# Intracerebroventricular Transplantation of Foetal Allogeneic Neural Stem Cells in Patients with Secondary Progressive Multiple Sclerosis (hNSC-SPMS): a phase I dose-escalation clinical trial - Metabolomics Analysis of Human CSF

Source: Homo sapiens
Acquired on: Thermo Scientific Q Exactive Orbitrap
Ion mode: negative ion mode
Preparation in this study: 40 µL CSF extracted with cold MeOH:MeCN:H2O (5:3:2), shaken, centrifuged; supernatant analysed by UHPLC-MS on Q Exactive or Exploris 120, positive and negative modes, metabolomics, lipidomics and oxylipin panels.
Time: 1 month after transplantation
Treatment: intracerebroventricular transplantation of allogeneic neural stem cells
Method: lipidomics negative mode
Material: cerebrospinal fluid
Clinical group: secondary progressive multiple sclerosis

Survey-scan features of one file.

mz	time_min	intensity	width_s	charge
507.031	2.70	1.4e5	21	-
377.004	2.71	1.2e6	6	1
509.064	2.71	5.0e5	5	1
304.964	2.71	4.3e5	8	-
437.026	2.71	2.0e5	7	-
655.422	2.71	1.8e5	5	-
301.041	2.71	1.5e5	27	-
695.312	2.73	1.1e6	5	1
419.051	2.73	5.5e5	5	1
347.011	2.73	2.7e5	8	-
239.445	2.73	2.3e5	8	-
223.375	2.74	7.3e5	7	-
603.087	2.74	5.3e5	5	1
222.684	2.74	4.1e5	5	-
581.140	2.74	2.8e5	11	-
221.049	2.74	2.2e5	9	-
575.107	2.74	1.5e5	10	-
696.167	2.74	1.4e5	7	-
477.249	2.74	1.3e5	13	-
697.165	2.74	1.2e5	4	-
239.059	2.76	8.1e7	9	-
313.079	2.76	3.0e7	18	-
297.047	2.76	2.3e7	18	-
240.058	2.76	1.0e7	8	-
314.078	2.76	6.0e6	18	-
298.046	2.76	4.0e6	16	-
315.075	2.76	3.8e6	24	-
311.099	2.76	2.0e6	6	-
226.024	2.76	1.9e6	24	-
227.022	2.76	7.8e5	24	-
242.056	2.76	6.3e5	8	-
571.112	2.76	6.2e5	10	1
357.014	2.76	5.8e5	19	1
581.050	2.76	5.4e5	6	-
395.069	2.76	4.1e5	10	1
300.043	2.76	4.1e5	9	-
710.075	2.76	3.8e5	4	-
243.053	2.76	3.7e5	5	-
719.150	2.76	3.6e5	3	-
312.099	2.76	3.3e5	8	-
301.023	2.76	3.1e5	38	-
242.061	2.76	2.8e5	6	-
141.016	2.76	2.5e5	23	-
449.061	2.76	2.4e5	9	-
997.259	2.76	2.0e5	8	-
335.569	2.76	1.6e5	6	-
159.945	2.76	1.6e5	13	-
255.233	2.78	1.1e7	9	1
509.010	2.78	4.3e5	9	1
158.974	2.78	4.2e5	28	-
717.357	2.78	3.4e5	8	1
135.047	2.78	2.8e5	12	-
337.236	2.78	2.3e5	7	-
663.056	2.78	1.8e5	7	1
599.060	2.79	1.7e6	10	1
635.037	2.79	7.3e5	5	1
464.061	2.79	3.0e5	10	-
662.056	2.79	2.1e5	7	-
1062.185	2.79	1.4e5	6	1
389.291	2.80	1.9e6	10	1
465.057	2.80	2.0e5	10	-
460.844	2.81	1.5e5	9	-
281.249	2.82	3.3e5	5	1
390.313	2.82	1.3e5	19	-
597.100	2.84	4.6e5	4	-
300.025	2.84	4.5e5	15	-
225.007	2.84	2.3e5	8	-
524.062	2.84	2.1e5	9	-
433.011	2.84	1.7e5	23	-
596.101	2.85	6.1e5	4	-
748.144	2.85	1.6e5	2	-
179.056	2.85	1.4e5	7	-
536.099	2.86	1.8e5	2	-
506.050	2.86	1.4e5	7	-
269.249	2.87	1.9e5	8	-
524.112	2.88	3.0e5	10	-
460.835	2.88	1.7e5	7	-
461.116	2.89	4.0e8	10	1
923.240	2.89	3.9e7	5	1
389.077	2.89	1.6e7	9	1
465.110	2.89	8.5e6	10	1
371.066	2.89	5.0e6	13	1
593.123	2.89	3.5e6	7	1
497.093	2.89	2.9e6	13	1
743.140	2.89	2.7e6	9	-
744.140	2.89	2.1e6	8	-
815.179	2.89	1.6e6	5	1
543.121	2.89	1.4e6	11	1
460.079	2.89	1.2e6	5	-
746.139	2.89	7.0e5	7	-
317.037	2.89	6.3e5	11	1
833.190	2.89	4.8e5	6	1
431.124	2.89	4.6e5	12	-
501.087	2.89	4.2e5	9	1
1134.224	2.89	3.3e5	13	1
597.080	2.89	3.1e5	6	1
906.229	2.89	3.0e5	3	1
359.084	2.89	2.6e5	6	-
339.002	2.89	2.3e5	9	-
905.229	2.89	2.1e5	7	-
281.016	2.89	2.0e5	15	-
653.090	2.89	1.9e5	5	-
393.071	2.89	1.8e5	9	-
736.094	2.89	1.8e5	23	-
565.164	2.89	1.4e5	9	-
577.058	2.89	1.3e5	4	-
521.137	2.91	2.4e7	10	1
507.121	2.91	2.6e6	27	1
460.095	2.91	8.0e5	3	-
683.173	2.91	6.2e5	4	1
525.132	2.91	5.4e5	10	1
1133.224	2.91	2.9e5	13	-
504.122	2.91	2.2e5	9	-
461.390	2.91	2.2e5	8	-
654.090	2.91	1.4e5	7	-
340.002	2.91	1.4e5	4	-
578.057	2.91	1.3e5	9	-
299.044	2.92	2.8e6	24	-
224.031	2.92	9.8e5	6	-
316.075	2.92	6.1e5	19	-
315.059	2.92	4.2e5	23	-
655.159	2.92	2.9e5	6	-
536.135	2.92	2.4e5	24	-
317.072	2.92	2.3e5	6	-
431.086	2.92	2.2e5	10	-
313.657	2.92	1.5e5	5	-
165.261	2.92	1.3e5	6	-
526.110	2.92	1.3e5	9	-
150.008	2.93	1.1e6	13	-
1073.256	2.93	7.8e5	6	1
645.130	2.93	5.5e5	6	1
135.047	2.93	3.1e5	5	-
656.159	2.93	2.3e5	6	-
490.998	2.93	2.0e5	16	-
657.157	2.93	1.6e5	8	-
432.124	2.93	1.6e5	10	-
997.259	2.94	2.0e5	4	-
998.259	2.95	2.0e5	5	1
821.117	2.96	1.4e5	13	-
475.131	2.97	3.5e5	4	1
745.388	2.97	2.5e5	10	1
283.264	2.99	8.0e6	5	1
365.267	2.99	2.3e5	4	1
158.974	3.00	2.5e5	3	-
417.323	3.00	2.0e5	5	1
804.107	3.00	1.4e5	12	-
595.155	3.02	3.8e5	6	1
655.123	3.02	3.1e5	5	1
253.075	3.02	3.0e5	5	-
537.133	3.02	1.7e5	5	1
647.110	3.02	2.3e6	7	1
674.129	3.02	1.3e6	10	1
535.135	3.02	4.9e5	12	-
437.025	3.02	1.6e5	4	1
551.111	3.02	1.3e5	5	1
521.083	3.04	5.6e7	5	1
445.085	3.04	9.7e6	12	1
449.044	3.04	3.9e6	5	1
611.133	3.04	3.5e6	5	1
581.104	3.04	2.5e6	7	1
525.078	3.04	2.0e6	6	1
491.091	3.04	1.7e6	5	1
377.004	3.04	1.1e6	10	1
1223.274	3.04	1.1e6	4	1
419.051	3.04	7.1e5	5	1
509.065	3.04	4.6e5	8	1
304.964	3.04	4.2e5	5	-
695.166	3.04	3.7e5	8	1
347.011	3.04	3.2e5	5	1
150.008	3.05	9.4e5	5	1
151.005	3.05	6.1e5	5	-
603.087	3.05	5.6e5	8	1
719.150	3.05	5.3e5	6	1
729.178	3.05	4.7e5	4	1
387.098	3.05	4.7e5	12	1
743.191	3.05	2.7e5	5	1
403.093	3.05	1.6e5	8	1
731.067	3.06	4.0e5	10	1
1284.242	3.06	4.0e5	4	1
1283.241	3.06	2.6e5	4	-
746.169	3.06	2.4e5	6	1
582.050	3.06	2.4e5	7	-
803.107	3.06	2.2e5	20	-
506.051	3.06	1.7e5	11	-
822.118	3.06	1.4e5	12	1
671.100	3.07	6.2e6	6	1
707.077	3.07	7.8e5	8	1
734.096	3.07	3.5e5	5	1
583.048	3.07	1.7e5	4	1
596.122	3.08	2.4e5	5	-
519.104	3.10	5.3e5	8	1
669.120	3.11	3.6e5	10	1
685.116	3.12	1.5e5	15	-
595.102	3.14	2.1e6	9	1
505.051	3.14	3.3e5	13	-
535.099	3.15	8.8e5	4	1
803.198	3.15	1.3e5	3	1
820.188	3.16	1.9e5	4	1
793.169	3.16	1.9e5	4	1
311.296	3.17	1.3e5	4	1
